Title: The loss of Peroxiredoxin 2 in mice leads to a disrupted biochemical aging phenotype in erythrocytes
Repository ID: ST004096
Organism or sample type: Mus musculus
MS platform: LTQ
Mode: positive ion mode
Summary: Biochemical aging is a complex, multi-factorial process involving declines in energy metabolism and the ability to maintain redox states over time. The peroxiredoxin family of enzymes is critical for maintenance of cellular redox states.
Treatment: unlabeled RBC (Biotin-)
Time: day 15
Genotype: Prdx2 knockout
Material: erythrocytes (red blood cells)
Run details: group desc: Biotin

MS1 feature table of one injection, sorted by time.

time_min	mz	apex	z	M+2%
4.91	341.4	1.2e4	-	-
4.91	627.2	1.1e4	-	-
4.91	668.4	8.9e3	-	-
4.92	218.1	6.9e4	-	-
4.92	226.2	4.2e4	-	-
4.92	247.2	3.7e4	-	-
4.92	255.2	3.7e4	-	-
4.92	686.1	2.6e4	-	-
4.92	574.2	2.5e4	-	-
4.92	371.2	1.8e4	-	-
4.92	117.2	9.9e3	-	-
4.92	536.3	8.8e3	-	-
4.93	304.3	6.6e4	-	-
4.93	129.1	5.0e4	-	-
4.93	262.1	3.4e4	-	-
4.93	305.2	3.0e4	-	-
4.93	261.3	2.4e4	-	-
4.93	660.0	1.7e4	-	-
4.93	526.2	1.6e4	-	-
4.93	488.2	1.3e4	-	-
4.93	336.1	1.2e4	-	-
4.93	496.0	1.0e4	-	-
4.93	680.1	1.0e4	-	-
4.93	494.0	9.5e3	-	-
4.93	498.2	7.0e4	1	-
4.93	503.4	4.7e4	1	-
4.93	227.1	3.6e4	-	-
4.93	332.2	2.8e4	-	-
4.93	267.2	2.5e4	-	-
4.93	512.2	1.1e4	-	-
4.93	510.1	1.0e4	-	-
4.94	729.9	1.3e4	-	-
4.95	399.2	5.8e4	-	-
4.95	403.1	5.3e4	1	-
4.95	591.4	4.6e4	1	-
4.95	586.3	4.5e4	-	-
4.95	235.1	2.5e4	-	-
4.95	630.2	2.4e4	-	-
4.95	635.4	2.0e4	1	-
4.95	386.2	1.8e4	-	-
4.95	480.9	1.0e4	-	-
4.95	792.4	8.9e3	-	-
4.95	865.6	7.8e3	-	-
4.95	356.1	5.4e4	-	-
4.95	357.2	2.3e4	-	-
4.95	421.5	1.5e4	-	-
4.95	473.4	1.4e4	-	-
4.95	435.6	1.4e4	-	-
4.95	474.3	1.3e4	-	-
4.95	948.1	1.3e4	1	-
4.95	698.3	9.6e3	-	-
4.95	524.3	9.2e3	-	-
4.96	518.1	2.8e4	1	-
4.96	444.1	2.1e4	-	-
4.96	828.1	7.8e3	-	-
4.96	622.4	7.8e3	-	-
4.97	352.2	4.3e4	-	-
4.97	389.1	4.3e4	-	-
4.97	452.3	2.9e4	-	-
4.97	353.3	2.7e4	-	-
4.97	351.2	2.6e4	-	-
4.97	388.2	2.4e4	-	-
4.97	350.2	2.4e4	-	-
4.97	128.3	1.0e4	-	-
4.97	486.1	8.9e3	-	-
4.97	834.4	7.8e3	-	-
4.97	729.4	7.6e3	-	-
4.97	728.4	7.5e3	-	-
4.97	167.0	6.3e4	-	-
4.97	374.4	9.0e3	-	-
4.97	467.7	7.9e3	-	-
4.98	113.2	1.4e4	-	-
4.98	743.9	1.3e4	-	-
4.98	340.6	1.2e4	-	-
4.98	118.2	1.1e4	-	-
4.98	471.2	7.8e3	-	-
4.99	370.3	4.3e4	-	-
4.99	436.4	1.4e4	-	-
4.99	662.4	9.6e3	-	-
4.99	521.3	8.5e3	-	-
5.00	606.3	5.0e4	1	-
5.00	576.2	3.6e4	-	-
5.00	505.3	2.8e4	1	-
5.00	523.9	1.3e4	-	-
5.00	674.4	1.1e4	-	-
5.00	520.7	8.6e3	-	-
5.00	311.1	6.6e4	-	-
5.00	500.3	1.8e4	1	-
5.00	706.3	1.8e4	1	-
5.00	525.3	1.5e4	-	-
5.00	523.2	1.4e4	-	-
5.00	610.1	1.3e4	-	-
5.00	628.2	1.3e4	-	-
5.00	522.1	1.2e4	-	-
5.01	328.1	4.8e4	-	-
5.01	470.2	1.5e4	-	-
5.01	676.4	1.5e4	1	-
5.01	566.3	1.1e4	-	-
5.01	414.2	1.1e4	-	-
5.01	664.5	1.0e4	-	-
5.01	701.2	8.7e3	-	-
5.01	463.2	8.4e3	-	-
5.02	327.3	3.4e4	-	-
5.02	517.3	1.7e4	-	-
5.02	562.4	1.5e4	-	-
5.02	807.1	1.0e4	-	-
5.02	603.2	9.2e3	-	-
5.02	495.0	9.1e3	-	-
5.02	540.2	8.8e3	-	-
5.02	437.2	3.5e4	1	-
5.02	810.2	2.3e4	-	-
5.02	242.1	2.2e4	-	-
5.02	430.2	1.4e4	-	-
5.02	631.4	7.8e3	-	-
5.02	551.3	7.8e3	-	-
5.02	467.2	7.7e3	-	-
5.02	122.3	7.6e3	-	-
5.03	333.3	4.6e4	-	-
5.03	834.6	1.7e4	-	-
5.03	668.0	1.1e4	-	-
5.03	541.5	9.2e3	-	-
5.03	552.4	8.4e3	-	-
5.03	736.5	8.0e3	-	-
5.03	771.3	7.7e3	-	-
5.04	253.2	6.1e4	-	-
5.04	608.3	1.2e4	-	-
5.04	497.4	1.1e4	-	-
5.04	704.8	9.3e3	-	-
5.04	539.1	8.2e3	-	-
5.04	243.1	4.4e4	-	-
5.04	131.2	1.8e4	-	-
5.04	638.0	1.7e4	-	-
5.04	384.3	1.5e4	-	-
5.04	386.5	1.1e4	-	-
5.04	646.7	8.6e3	-	-
5.04	546.8	8.3e3	-	-
5.04	610.5	8.0e3	-	-
5.04	491.4	7.8e3	-	-
5.05	326.4	6.7e4	-	-
5.05	690.3	4.3e4	-	-
5.05	644.3	2.9e4	1	-
5.05	649.4	2.5e4	-	-
5.05	334.1	2.3e4	-	-
5.05	665.6	1.2e4	-	-
5.05	551.6	1.2e4	-	-
5.05	429.2	1.1e4	-	-
5.05	724.3	1.1e4	-	-
5.05	828.2	7.7e3	-	-
5.06	556.2	5.4e4	-	-
5.06	322.3	5.0e4	-	-
5.06	600.2	4.7e4	1	-
5.06	605.4	4.5e4	-	-
5.06	323.3	3.9e4	-	-
5.06	561.3	3.9e4	-	-
5.06	693.6	2.9e4	1	-
5.06	281.2	2.8e4	-	-
5.06	688.2	1.9e4	-	-
5.06	689.2	1.9e4	-	-
5.06	685.4	1.3e4	-	-
5.06	535.5	1.1e4	-	-
5.06	530.3	1.0e4	-	-
5.06	700.5	9.9e3	-	-
5.06	835.1	4.0e4	-	-
5.06	263.2	3.8e4	-	-
5.06	214.2	3.6e4	-	-
5.06	532.3	1.3e4	-	-
5.06	731.2	1.3e4	1	-
5.06	465.8	1.0e4	-	-
5.06	788.5	8.3e3	-	-
5.06	681.9	7.9e3	-	-
5.07	284.2	4.7e4	-	-
5.07	686.3	2.7e4	-	-
5.07	211.2	2.7e4	-	-
5.07	221.1	2.6e4	-	-
5.07	546.2	1.8e4	-	-
5.07	432.3	1.3e4	-	-
5.07	672.1	1.3e4	-	-
5.07	728.3	1.3e4	-	-
5.07	466.3	1.1e4	-	-
5.07	522.4	9.2e3	-	-
5.07	722.3	8.7e3	-	-
5.08	285.3	5.7e4	-	-
5.08	299.2	4.2e4	-	-
5.08	386.3	2.5e4	-	-
5.08	656.9	1.9e4	-	-
5.08	379.2	1.8e4	-	-
5.08	626.0	1.5e4	-	-
5.08	741.7	1.4e4	-	-
5.08	590.2	1.3e4	-	-
5.08	719.2	1.1e4	-	-
5.08	593.8	1.0e4	-	-
5.08	598.2	8.2e3	-	-
5.08	237.2	6.3e4	-	-
5.08	217.1	6.3e4	-	-
5.08	294.2	2.6e4	-	-
5.08	378.2	2.5e4	-	-
5.08	219.2	2.3e4	-	-
5.08	238.2	2.0e4	-	-
5.08	564.5	1.5e4	-	-
5.08	719.8	1.5e4	-	-
5.08	807.3	1.4e4	-	-
5.08	717.4	1.3e4	-	-
5.08	684.4	1.2e4	-	-
5.08	515.6	1.0e4	-	-
5.08	582.1	8.4e3	-	-
5.08	654.3	8.3e3	-	-
5.08	640.1	7.7e3	-	-
5.08	905.0	7.5e3	-	-
5.09	454.0	6.4e4	-	-
5.09	453.3	4.1e4	-	-
5.09	361.4	2.9e4	-	-
5.09	519.3	1.6e4	-	-
5.09	825.2	1.3e4	-	-
5.09	867.3	1.1e4	-	-
5.09	740.4	1.1e4	-	-
5.09	515.2	1.1e4	-	-
5.10	854.5	6.9e4	1	-
5.10	846.8	5.4e4	1	-
5.10	460.1	4.9e4	-	-
5.10	830.6	3.8e4	-	-
5.10	586.1	3.3e4	1	-
5.10	342.2	2.4e4	-	-
5.10	563.4	2.3e4	-	-
5.10	755.6	1.8e4	-	-
5.10	499.3	1.8e4	-	-
5.10	850.1	1.4e4	-	-
5.10	671.1	1.3e4	-	-
5.10	767.3	8.9e3	-	-
5.10	613.2	8.0e3	-	-
5.10	528.3	3.3e4	-	-
5.10	577.4	1.7e4	-	-
5.10	502.3	1.7e4	-	-
5.10	829.9	1.6e4	-	-
5.10	468.2	1.4e4	-	-
5.10	560.2	1.4e4	-	-
5.10	514.3	1.3e4	-	-
5.11	450.2	4.4e4	-	-
5.11	558.3	2.7e4	1	-
5.11	814.4	2.7e4	-	-
5.11	275.2	1.8e4	-	-
5.11	734.2	1.7e4	-	-
5.11	504.4	1.7e4	-	-
5.11	570.3	1.4e4	-	-
5.11	675.2	1.2e4	-	-
5.11	651.3	1.1e4	-	-
5.11	572.3	1.1e4	-	-
5.11	745.6	1.0e4	-	-
5.11	741.1	9.6e3	-	-
5.11	593.3	9.4e3	-	-
5.12	330.1	7.0e4	-	-
5.12	440.3	6.4e4	-	-
5.12	273.2	4.8e4	-	-
5.12	331.1	3.2e4	-	-
5.12	309.3	2.9e4	-	-
5.12	392.1	2.6e4	-	-
5.12	828.5	2.6e4	-	-
5.12	824.8	2.3e4	-	-
5.12	476.3	2.1e4	-	-
5.12	393.3	2.1e4	-	-
5.12	496.2	1.3e4	-	-
5.12	485.2	1.3e4	-	-
5.12	399.2	7.0e4	-	-
5.12	423.3	6.3e4	-	-
5.12	415.3	5.9e4	-	-
5.12	358.4	5.2e4	-	-
5.12	459.2	3.6e4	-	-
5.12	310.1	3.3e4	-	-
5.12	312.4	3.1e4	-	-
5.12	458.1	2.4e4	-	-
5.12	704.3	2.0e4	-	-
5.12	551.3	1.7e4	-	-
5.12	588.1	1.2e4	-	-
5.12	513.4	1.1e4	-	-
5.12	803.8	8.5e3	-	-
5.13	858.9	6.7e4	1	26
5.13	414.3	3.8e4	-	-
5.13	452.4	3.1e4	-	-
5.13	298.3	3.0e4	-	-
5.13	160.3	2.6e4	-	-
5.13	552.0	2.4e4	-	-
5.13	591.4	1.8e4	-	-
5.13	405.3	1.4e4	-	-
5.13	706.2	1.4e4	-	-
5.13	736.5	1.3e4	-	-
5.13	723.6	1.1e4	-	-
5.13	835.0	5.8e4	1	-
5.13	388.3	5.1e4	-	-
5.13	663.4	4.4e4	1	-
5.13	430.4	4.4e4	-	-
5.13	811.6	3.5e4	-	-
5.13	321.3	3.2e4	-	-
5.13	659.3	2.9e4	-	-
5.13	533.3	2.8e4	-	-
5.13	658.4	2.7e4	-	-
5.13	619.4	2.1e4	1	-
5.13	614.3	2.1e4	-	-
5.13	657.3	1.8e4	-	-
5.13	673.3	1.8e4	-	-
5.13	578.4	1.7e4	-	-
5.13	492.2	1.6e4	-	-
5.13	784.6	1.6e4	-	-
5.13	725.4	1.6e4	-	-
5.13	772.4	1.5e4	1	-
5.13	707.6	1.2e4	-	-
5.14	316.1	5.7e4	-	-
5.14	442.3	5.6e4	-	-
5.14	306.1	5.3e4	-	-
5.14	512.1	4.7e4	-	-
5.14	258.1	4.6e4	-	-
5.14	272.1	4.4e4	-	-
5.14	678.8	3.8e4	-	-
5.14	510.4	3.4e4	-	-
5.14	553.1	3.1e4	-	-
5.14	305.2	2.8e4	-	-
5.14	464.1	2.8e4	-	-
5.14	451.1	2.5e4	-	-
5.14	780.3	2.2e4	-	-
5.14	714.4	2.1e4	-	-
5.14	509.4	2.0e4	-	-
5.14	444.4	1.9e4	-	-
5.14	807.0	1.9e4	-	-
5.14	614.0	1.8e4	-	-
5.14	467.2	1.6e4	-	-
5.14	490.3	1.6e4	-	-
5.14	615.3	1.5e4	-	-
5.14	526.2	1.4e4	-	-
5.14	642.3	1.4e4	-	-
5.14	465.3	1.4e4	-	-
5.14	529.5	1.3e4	-	-
5.14	592.5	1.3e4	-	-
5.14	797.8	1.3e4	-	-
5.14	831.2	1.3e4	-	-
5.14	680.7	1.3e4	-	-
5.14	525.4	9.3e3	-	-
5.15	748.2	3.8e4	-	-
5.15	345.1	3.4e4	-	-
5.15	307.1	3.2e4	-	-
5.15	455.1	3.1e4	-	-
5.15	829.3	2.6e4	-	-
5.15	674.2	1.6e4	-	-
5.15	645.0	1.6e4	-	-
5.15	514.4	1.6e4	-	-
5.15	753.9	1.5e4	-	-
5.15	483.0	1.3e4	-	-
5.15	669.7	1.2e4	-	-
5.15	128.2	8.3e3	-	-
5.15	823.5	7.4e3	-	-
5.15	364.0	5.9e4	-	-
5.15	329.3	4.9e4	-	-
5.15	854.0	2.9e4	-	-
5.15	783.6	2.3e4	-	-
5.15	716.2	2.0e4	-	-
5.15	804.9	1.4e4	-	-
5.15	597.2	1.3e4	-	-
5.15	827.0	1.1e4	-	-
5.15	550.3	8.3e3	-	-
5.15	771.2	7.6e3	-	-
5.16	292.1	6.1e4	-	-
5.16	319.3	5.0e4	-	-
5.16	320.2	3.7e4	-	-
5.16	537.5	3.6e4	-	-
5.16	383.3	3.5e4	-	-
5.16	677.3	2.9e4	-	-
5.16	315.2	2.8e4	-	-
5.16	718.2	2.8e4	-	-
5.16	700.1	2.7e4	-	-
5.16	750.1	2.5e4	1	-
5.16	541.1	2.2e4	-	-
5.16	683.6	2.1e4	-	-
5.16	380.2	2.1e4	-	-
5.16	618.3	2.1e4	-	-
5.16	524.3	1.8e4	-	-
5.16	535.4	1.6e4	-	-
5.16	782.5	1.5e4	-	-
5.16	696.6	1.2e4	-	-
5.16	682.7	1.2e4	-	-
5.16	523.1	1.0e4	-	-
5.16	842.2	8.9e3	-	-
5.17	542.3	6.4e4	1	-
5.17	676.9	4.6e4	1	-
5.17	479.0	4.5e4	-	-
5.17	621.5	4.4e4	1	-
5.17	270.1	4.2e4	-	-
5.17	287.2	3.6e4	-	-
5.17	616.3	3.5e4	-	-
5.17	816.4	3.5e4	-	-
5.17	672.6	3.5e4	-	-
5.17	806.4	2.9e4	1	-
5.17	694.6	2.8e4	-	-
5.17	784.4	2.7e4	-	-
5.17	719.5	2.4e4	-	-
5.17	638.3	1.7e4	-	-
5.17	604.3	1.7e4	-	-
5.17	639.3	1.6e4	-	-
5.17	877.6	7.9e3	-	-
5.17	794.3	6.9e4	1	-
5.17	858.4	4.5e4	-	-
5.17	785.5	3.3e4	-	-
5.17	350.2	2.9e4	-	-
5.17	403.5	2.4e4	-	-
